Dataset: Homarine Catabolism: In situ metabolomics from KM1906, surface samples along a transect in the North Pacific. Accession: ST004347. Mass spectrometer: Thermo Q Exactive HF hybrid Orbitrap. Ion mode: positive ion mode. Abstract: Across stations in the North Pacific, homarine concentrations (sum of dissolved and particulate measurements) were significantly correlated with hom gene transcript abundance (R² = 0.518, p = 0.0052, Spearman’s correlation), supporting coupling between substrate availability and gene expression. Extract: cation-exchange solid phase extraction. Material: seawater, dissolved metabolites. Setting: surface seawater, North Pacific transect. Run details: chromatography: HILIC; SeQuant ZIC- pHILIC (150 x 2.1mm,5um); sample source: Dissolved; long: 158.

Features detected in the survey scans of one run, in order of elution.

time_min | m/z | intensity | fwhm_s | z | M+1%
8.48 | 244.264 | 1.9e4 | 62 | - | -
8.48 | 304.249 | 1.7e4 | 34 | - | -
8.49 | 168.066 | 3.2e4 | 21 | - | -
8.49 | 189.066 | 1.8e4 | 11 | - | -
8.51 | 205.119 | 2.0e4 | 8 | - | -
8.53 | 144.063 | 2.9e4 | 19 | - | -
8.54 | 134.081 | 2.5e4 | 25 | - | -
8.54 | 220.118 | 1.9e4 | 13 | - | -
8.56 | 140.871 | 2.5e4 | 23 | - | -
8.56 | 268.796 | 1.9e4 | 11 | - | -
8.56 | 259.170 | 1.6e4 | 8 | - | -
8.57 | 165.924 | 6.0e4 | 20 | - | -
8.57 | 164.092 | 2.4e4 | 37 | - | -
8.57 | 289.249 | 1.8e4 | 26 | - | -
8.59 | 441.889 | 1.8e4 | 21 | - | -
8.59 | 196.072 | 1.7e4 | 12 | - | -
8.59 | 324.217 | 1.7e4 | 19 | - | -
8.61 | 337.983 | 6.1e4 | 22 | - | -
8.61 | 335.986 | 4.4e4 | 25 | - | -
8.61 | 147.973 | 3.9e4 | 20 | - | -
8.61 | 149.971 | 3.9e4 | 19 | - | -
8.61 | 142.869 | 2.8e4 | 25 | - | -
8.61 | 241.960 | 2.5e4 | 20 | - | -
8.61 | 196.081 | 2.0e4 | 63 | - | -
8.61 | 193.134 | 2.0e4 | 94 | - | -
8.61 | 332.710 | 2.0e4 | 12 | - | -
8.61 | 249.961 | 1.7e4 | 11 | - | -
8.61 | 173.092 | 1.7e4 | 19 | - | -
8.61 | 278.212 | 1.6e4 | 11 | - | -
8.62 | 236.150 | 7.8e4 | 19 | - | -
8.62 | 180.102 | 7.5e4 | 17 | - | -
8.62 | 243.958 | 2.3e4 | 23 | - | -
8.62 | 122.032 | 1.6e4 | 8 | - | -
8.62 | 234.134 | 1.6e4 | 15 | - | -
8.64 | 167.922 | 5.3e4 | 23 | - | -
8.64 | 439.892 | 2.7e4 | 17 | - | -
8.64 | 171.077 | 1.9e4 | 13 | - | -
8.64 | 106.075 | 1.9e4 | 43 | - | -
8.64 | 132.066 | 1.8e4 | 19 | - | -
8.65 | 84.058 | 3.3e4 | 28 | - | -
